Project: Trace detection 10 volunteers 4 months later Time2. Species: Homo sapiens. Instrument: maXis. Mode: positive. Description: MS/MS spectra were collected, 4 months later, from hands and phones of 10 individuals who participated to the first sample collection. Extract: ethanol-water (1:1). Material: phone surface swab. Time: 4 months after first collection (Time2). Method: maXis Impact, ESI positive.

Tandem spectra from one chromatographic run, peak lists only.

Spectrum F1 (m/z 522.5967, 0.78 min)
83.868:54 202.879:62 235.996:94 261.043:62 276.097:75 296.226:74 297.862:62 333.909:79 351.141:97 354.217:65 359.975:69 419.910:66 450.267:68 459.277:66 464.015:68 471.915:66 498.492:62 507.501:100

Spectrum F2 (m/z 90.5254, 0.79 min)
75.011:35 79.016:35 88.023:100

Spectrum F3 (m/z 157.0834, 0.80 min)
95.071:7 96.034:11 97.064:9 97.992:6 105.009:10 106.995:10 111.086:6 113.060:6 117.097:7 124.976:8 133.016:10 139.090:7 140.970:8 141.057:7 141.085:7 143.948:7 155.047:7 157.083:100

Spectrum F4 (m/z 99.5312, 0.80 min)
79.015:91 87.002:85 96.008:100 98.006:73

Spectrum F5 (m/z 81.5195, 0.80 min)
79.018:100

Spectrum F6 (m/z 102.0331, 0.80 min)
79.017:87 79.088:16 82.021:55 84.012:44 84.955:72 84.972:18 85.064:28 88.024:100 91.028:39 97.027:72

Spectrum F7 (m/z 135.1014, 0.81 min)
83.084:18 85.044:14 89.057:25 91.028:16 91.055:16 93.958:16 98.982:8 99.041:18 103.072:56 107.070:40 117.100:23 117.140:4 119.035:9 119.080:6 125.036:20 125.130:7 127.047:23 135.100:100

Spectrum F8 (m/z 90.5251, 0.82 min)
79.016:87 82.019:83 88.025:88 89.000:58 89.015:100

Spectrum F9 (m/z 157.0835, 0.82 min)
85.026:7 97.027:8 97.065:12 97.968:9 97.988:8 99.043:8 102.093:6 106.988:6 112.091:5 116.001:8 117.091:7 121.096:6 139.077:10 139.110:11 141.092:6 149.074:9 155.045:8 157.084:100

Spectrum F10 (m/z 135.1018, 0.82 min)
89.059:63 100.987:56 101.049:15 101.100:23 102.054:40 103.076:17 106.965:58 106.988:44 116.931:61 117.074:44 117.096:38 118.097:66 124.013:100 135.101:90

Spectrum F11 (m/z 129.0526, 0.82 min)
83.055:33 84.046:21 84.081:22 95.995:24 97.986:22 111.011:36 111.046:24 111.080:19 112.080:27 113.067:16 117.978:17 118.008:30 129.053:100

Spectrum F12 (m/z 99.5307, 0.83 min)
79.019:99 80.975:58 88.021:100 89.008:84

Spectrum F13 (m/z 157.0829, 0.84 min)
79.021:11 95.088:16 97.062:17 102.090:8 104.864:11 112.087:11 116.977:15 126.964:14 131.072:14 135.025:13 138.100:13 139.110:16 140.090:14 141.090:13 148.031:12 152.012:17 157.084:100

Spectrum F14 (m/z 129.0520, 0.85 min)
83.086:20 84.963:26 88.036:31 94.041:21 101.077:20 110.044:4 110.071:29 111.073:21 113.075:31 116.972:21 117.850:7 129.053:100

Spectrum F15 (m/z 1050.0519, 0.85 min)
114.108:9 129.052:100 130.060:13 130.103:10 225.117:15 242.109:7 368.772:7 440.894:8 460.894:8 536.938:7 545.982:12 590.826:15 596.339:7 753.058:6 804.322:8 835.964:6 868.937:10 895.996:10

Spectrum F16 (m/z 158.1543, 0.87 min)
89.058:10 96.956:9 97.068:13 97.972:13 97.992:9 102.090:13 106.998:20 108.013:10 115.045:11 116.981:17 141.047:9 141.089:10 141.140:11 141.956:9 147.016:14 152.147:9 155.067:11 158.153:100

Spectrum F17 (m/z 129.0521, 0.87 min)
92.971:35 101.023:22 101.059:23 107.000:28 111.082:19 112.007:33 112.044:24 113.066:26 116.143:12 118.006:30 129.055:100

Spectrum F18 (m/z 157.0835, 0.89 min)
79.017:10 79.054:11 81.067:12 95.089:16 96.090:12 97.064:12 100.991:13 101.984:10 102.088:13 116.036:15 116.979:10 117.071:11 121.109:11 139.109:13 141.094:14 143.085:9 155.062:9 157.085:100

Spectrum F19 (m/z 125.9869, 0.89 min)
84.961:74 95.086:91 109.025:70 109.100:87 110.973:76 125.986:100

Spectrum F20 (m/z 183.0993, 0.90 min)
82.032:41 96.970:49 97.066:46 116.972:40 124.006:50 124.077:48 127.975:54 133.977:44 140.960:38 140.998:35 141.959:100 143.963:84 154.993:45 160.081:47 161.973:43 165.966:39 166.944:39 183.098:83

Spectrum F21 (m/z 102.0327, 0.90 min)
79.016:100 82.019:20 84.078:20 84.945:19 84.959:15 88.008:18 88.023:45 88.038:18 91.026:24 97.025:23 100.034:23 100.076:8

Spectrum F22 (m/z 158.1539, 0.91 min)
81.074:9 83.084:10 102.093:11 106.989:15 112.089:9 114.087:8 114.973:8 116.975:8 121.063:8 127.045:9 128.950:9 139.114:10 139.130:11 141.062:9 141.090:8 148.077:11 155.050:12 158.155:100

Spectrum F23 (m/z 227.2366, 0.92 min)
91.055:45 95.055:49 111.111:43 116.975:40 117.978:46 143.960:75 145.928:51 151.105:60 161.963:43 163.181:62 167.099:58 184.984:100 186.094:42 186.958:46 191.002:46 210.166:46 212.121:52 227.237:58

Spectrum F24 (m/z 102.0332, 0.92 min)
79.018:100 84.083:14 84.960:30 85.095:21 88.024:24 89.013:9 91.026:39 97.028:36 99.984:5 100.034:21

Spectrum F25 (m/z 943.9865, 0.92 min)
129.056:38 145.046:49 352.810:23 390.080:29 463.037:20 581.940:35 600.941:37 601.253:35 608.806:30 657.977:46 687.121:29 697.274:28 738.910:30 739.110:18 756.301:35 770.023:24 811.291:27 943.993:100

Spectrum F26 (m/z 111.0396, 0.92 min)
79.019:75 83.082:31 88.006:52 88.021:100 98.970:36 99.978:14

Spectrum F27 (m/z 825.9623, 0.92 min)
161.958:44 266.879:30 272.927:31 342.019:34 376.900:29 432.870:36 469.928:35 476.356:45 497.958:32 503.940:46 511.955:35 552.943:38 693.919:46 711.949:30 732.955:35 783.897:32 822.049:36 825.963:100

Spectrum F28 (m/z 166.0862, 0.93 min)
84.960:52 105.066:47 121.069:56 121.971:76 125.982:45 130.962:100 131.069:54 134.909:91 137.000:43 137.975:70 143.004:54 144.003:51 146.038:58 149.082:50 149.119:47 151.042:47 154.033:59 154.060:70

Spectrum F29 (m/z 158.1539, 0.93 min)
87.041:13 94.088:13 97.994:15 102.090:12 104.962:13 105.015:10 106.972:12 107.044:13 112.089:11 115.008:14 116.996:12 117.087:10 122.971:11 137.021:10 139.076:10 141.093:33 144.063:12 158.154:100

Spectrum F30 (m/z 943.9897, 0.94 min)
225.108:24 348.892:20 361.350:17 462.956:14 492.051:25 533.218:16 549.835:18 611.097:26 631.059:21 645.317:35 692.876:16 739.142:18 751.841:18 780.313:13 895.508:17 922.448:10 942.282:11 944.000:100

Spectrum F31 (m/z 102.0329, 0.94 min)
79.017:100 82.019:31 84.964:26 88.021:98 91.026:48 93.004:8 97.023:10 100.034:36

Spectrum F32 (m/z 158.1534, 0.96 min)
96.996:10 100.072:10 102.093:26 106.992:22 113.024:11 113.060:10 113.096:11 115.965:10 116.977:10 117.089:12 123.084:10 124.999:11 130.121:11 139.109:10 140.963:10 141.092:15 141.960:10 158.155:100

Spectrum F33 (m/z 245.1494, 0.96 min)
85.061:42 99.041:55 115.058:41 128.120:40 149.099:40 151.110:29 153.091:38 169.101:48 175.061:38 192.965:40 203.030:100 205.792:17 211.056:25 220.998:29 227.011:25 227.155:27 229.145:25 230.089:48

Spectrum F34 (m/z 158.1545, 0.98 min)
89.056:10 99.039:8 100.076:9 100.999:9 101.064:9 102.095:9 111.973:9 114.981:11 116.976:8 117.091:18 119.085:7 125.966:9 130.082:10 139.116:9 141.052:8 141.091:18 141.126:8 158.154:100

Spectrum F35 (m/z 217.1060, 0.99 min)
123.086:21 136.042:27 138.064:23 141.095:19 155.067:19 157.975:19 158.161:24 166.040:17 174.971:21 175.011:23 181.116:20 183.102:18 199.093:22 199.166:23 201.007:19 201.038:25 201.107:18 217.105:100

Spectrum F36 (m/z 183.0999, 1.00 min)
83.046:28 97.969:58 110.044:26 123.081:30 124.033:31 125.059:32 125.074:34 141.958:77 142.976:24 143.962:29 144.061:29 146.944:24 153.057:33 159.969:76 161.998:28 165.090:66 178.998:24 183.097:100

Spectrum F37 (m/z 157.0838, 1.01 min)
93.972:39 99.041:29 102.097:36 107.000:31 111.113:35 115.961:35 116.977:31 121.100:36 130.019:28 135.078:13 139.011:44 139.069:25 157.083:100

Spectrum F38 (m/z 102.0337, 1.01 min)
79.017:77 80.018:29 84.961:36 88.023:100 91.026:33 97.028:37

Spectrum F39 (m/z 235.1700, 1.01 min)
149.016:39 158.091:35 166.030:29 171.032:48 173.110:33 174.995:39 176.116:27 176.983:27 179.111:58 192.974:54 207.067:39 213.992:45 217.104:33 217.142:30 218.109:38 219.058:28 219.141:33 235.172:100

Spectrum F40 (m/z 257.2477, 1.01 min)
93.071:48 111.118:50 125.986:11 135.114:43 155.147:59 181.090:36 191.151:43 192.979:49 194.975:41 203.035:100 204.177:32 205.039:48 215.085:27 236.011:46 238.942:35 257.247:90

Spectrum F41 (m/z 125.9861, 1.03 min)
84.960:100 102.850:44 107.085:50 118.006:28 125.986:31

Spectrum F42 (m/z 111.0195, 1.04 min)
79.000:91 79.979:24 80.020:82 86.993:63 88.021:100 91.026:76 100.026:97 101.936:27

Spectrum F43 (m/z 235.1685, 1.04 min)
95.086:78 111.076:45 133.013:42 156.962:44 161.090:60 173.084:67 175.106:45 177.020:57 177.079:41 179.108:37 203.115:38 207.091:60 214.106:63 217.054:40 217.192:53 218.199:45 223.151:38 235.171:100

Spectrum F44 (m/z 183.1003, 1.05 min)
97.970:30 99.964:30 101.060:42 101.952:41 102.093:28 123.055:32 125.097:32 131.083:43 133.036:39 140.993:36 141.958:33 143.958:61 146.936:36 159.966:59 160.976:36 165.039:47 165.095:40 183.097:100

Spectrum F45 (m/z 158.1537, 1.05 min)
81.067:26 99.079:18 99.976:14 101.952:7 104.004:21 106.996:27 111.962:19 114.971:21 121.118:4 123.123:21 127.072:29 130.078:17 137.030:21 139.076:18 141.088:17 143.066:28 149.074:30 158.155:100

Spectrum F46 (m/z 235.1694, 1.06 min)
121.102:31 151.941:41 153.123:36 158.083:31 165.049:40 166.084:31 173.013:32 173.081:33 177.115:34 179.104:33 181.084:28 191.013:41 195.028:47 203.131:45 217.105:27 217.206:37 231.108:32 235.170:100

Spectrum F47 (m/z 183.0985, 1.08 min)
97.105:42 97.969:51 99.965:42 113.961:42 116.977:44 123.041:38 123.112:50 125.057:82 125.988:50 127.979:37 140.951:37 141.958:89 143.957:37 148.077:58 158.987:44 159.967:100 167.075:38 179.979:38

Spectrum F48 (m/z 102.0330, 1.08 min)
79.018:62 84.944:26 88.022:100 91.026:20 97.027:33 97.043:11

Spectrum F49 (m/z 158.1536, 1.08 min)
97.882:28 102.091:27 106.990:23 113.061:18 114.971:23 116.973:22 121.076:24 126.060:22 140.962:26 141.052:22 141.091:42 141.961:12 141.985:5 143.066:16 158.155:100

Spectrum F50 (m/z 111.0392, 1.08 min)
79.005:48 79.019:100 87.004:50 88.023:44 90.011:53 91.026:34 97.025:44 100.034:56 101.011:48 111.039:32

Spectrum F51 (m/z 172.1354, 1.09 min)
84.962:67 92.967:48 104.006:43 109.102:54 114.094:62 117.093:49 125.985:91 127.111:40 131.067:38 132.006:49 135.075:49 135.115:32 150.016:38 151.166:63 153.050:31 153.086:100 155.072:38 155.109:46

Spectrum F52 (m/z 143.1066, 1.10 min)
84.958:100 85.070:45 97.098:59 109.056:24 116.974:24 117.982:34 119.951:17 123.028:44 125.059:35 125.098:24 125.985:50 126.096:32 127.081:34 127.971:25 134.037:36 139.017:23 141.057:36 143.110:68

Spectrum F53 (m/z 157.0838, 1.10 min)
79.019:47 94.962:32 97.068:48 99.047:57 106.990:38 115.052:48 117.095:49 124.943:25 124.999:22 128.019:34 139.074:13 141.088:32 145.034:62 145.097:52 145.992:48 146.929:22 151.987:38 157.084:100

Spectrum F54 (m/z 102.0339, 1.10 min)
79.015:73 82.021:26 83.046:4 84.080:20 84.959:46 88.022:100 91.025:56 91.115:5 97.030:69

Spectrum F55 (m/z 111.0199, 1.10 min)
79.020:100 88.002:88 88.022:92 88.069:47 91.024:58 100.010:82

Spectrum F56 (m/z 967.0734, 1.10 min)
270.935:16 321.918:15 341.927:18 385.811:18 453.965:18 475.956:14 487.945:12 584.968:13 703.783:14 716.155:15 786.964:14 789.954:13 836.596:14 921.924:18 922.012:100 923.036:19 924.008:12 928.884:17

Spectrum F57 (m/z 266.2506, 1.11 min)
96.088:44 107.091:100 123.117:67 125.130:81 147.122:62 147.992:23 161.128:49 168.927:78 192.007:58 194.855:51 201.162:52 209.114:70 230.089:93 242.927:41 247.211:47 249.029:78 249.142:45 264.171:79

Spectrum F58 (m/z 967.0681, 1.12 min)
235.164:23 317.935:24 460.834:20 488.015:27 527.928:28 532.566:43 532.970:32 546.959:20 563.961:30 645.362:21 679.888:20 709.100:31 860.031:22 922.005:100 923.001:28 923.076:23 924.016:27 945.045:22

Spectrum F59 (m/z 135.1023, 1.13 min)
89.064:48 106.074:48 106.988:30 113.961:44 114.040:55 117.093:45 117.956:35 135.104:100

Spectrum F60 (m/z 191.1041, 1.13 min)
81.068:82 84.963:79 86.115:67 98.033:72 103.957:67 113.060:98 114.093:94 127.973:87 130.965:91 131.964:100 133.961:60 149.961:72 151.938:67 152.090:69 165.006:81 173.110:70 174.971:88 180.020:75

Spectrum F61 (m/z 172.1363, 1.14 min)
84.956:41 93.069:46 95.084:50 99.045:46 109.104:56 114.088:55 125.983:88 127.074:41 131.106:41 137.095:51 142.016:46 143.998:46 153.098:53 153.959:41 154.082:46 155.067:42 155.106:100 160.041:50

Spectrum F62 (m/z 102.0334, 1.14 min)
79.016:77 79.070:5 80.956:17 81.952:10 84.963:20 88.023:100 89.049:6 90.950:5 91.030:11 97.027:30 99.934:4 100.031:21

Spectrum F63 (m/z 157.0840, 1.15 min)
97.990:14 102.088:17 109.046:17 111.122:19 115.969:22 116.973:10 125.052:20 133.984:23 137.996:16 139.076:12 139.121:12 139.925:18 144.862:17 157.083:100

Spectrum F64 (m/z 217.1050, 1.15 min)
83.917:32 85.060:32 125.986:30 135.055:34 138.097:26 157.086:25 158.962:28 175.079:28 181.113:28 186.086:32 188.073:30 189.046:25 195.025:34 195.117:32 198.919:23 199.129:56 205.093:30 217.106:100

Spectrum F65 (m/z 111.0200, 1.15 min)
86.058:55 88.025:100 99.029:72

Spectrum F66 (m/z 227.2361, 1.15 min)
99.112:49 107.095:49 109.102:50 116.979:58 142.990:51 143.996:47 153.125:58 157.156:59 162.860:49 167.065:61 184.956:49 184.986:55 186.953:89 193.081:54 195.106:63 209.153:91 209.195:56 227.238:100

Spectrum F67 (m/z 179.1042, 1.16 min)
99.968:48 114.954:44 126.018:28 132.003:100 133.009:48 134.951:44 143.126:39 143.959:62 158.003:49 159.944:48 160.079:38 161.070:44 161.968:41 163.132:39 169.818:5

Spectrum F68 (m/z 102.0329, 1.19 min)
79.018:100 82.017:35 84.965:31 88.021:68 91.028:25 97.025:31 99.924:7

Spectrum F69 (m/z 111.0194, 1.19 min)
79.017:79 87.008:64 88.021:100 91.026:63 91.066:57 91.917:14 100.010:26 100.054:58

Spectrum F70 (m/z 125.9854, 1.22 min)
84.959:100 84.974:54 102.012:46 102.975:42 104.016:41 107.083:44 108.078:50 111.994:47 114.021:70

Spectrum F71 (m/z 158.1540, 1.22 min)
97.064:32 102.093:29 106.992:9 109.109:41 111.042:23 113.964:31 116.977:26 137.023:32 139.072:29 140.967:29 141.090:22 141.957:23 143.066:26 146.036:21 147.072:32 158.155:100

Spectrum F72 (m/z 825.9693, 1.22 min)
318.919:23 319.940:37 337.913:31 360.915:32 449.912:26 467.941:29 503.462:25 541.685:25 555.233:43 561.931:31 568.072:24 581.930:25 581.973:26 614.210:30 693.942:54 694.953:28 785.648:35 825.970:100

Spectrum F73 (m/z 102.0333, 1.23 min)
79.018:36 82.025:40 82.059:9 84.957:25 88.022:100 88.039:24 91.028:41 92.948:19

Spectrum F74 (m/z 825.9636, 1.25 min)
183.114:26 209.120:25 220.049:31 254.927:30 266.892:28 305.087:27 347.955:28 352.985:31 355.896:27 391.886:30 469.928:33 482.986:31 560.036:26 642.050:36 693.924:32 694.968:26 771.211:26 825.970:100
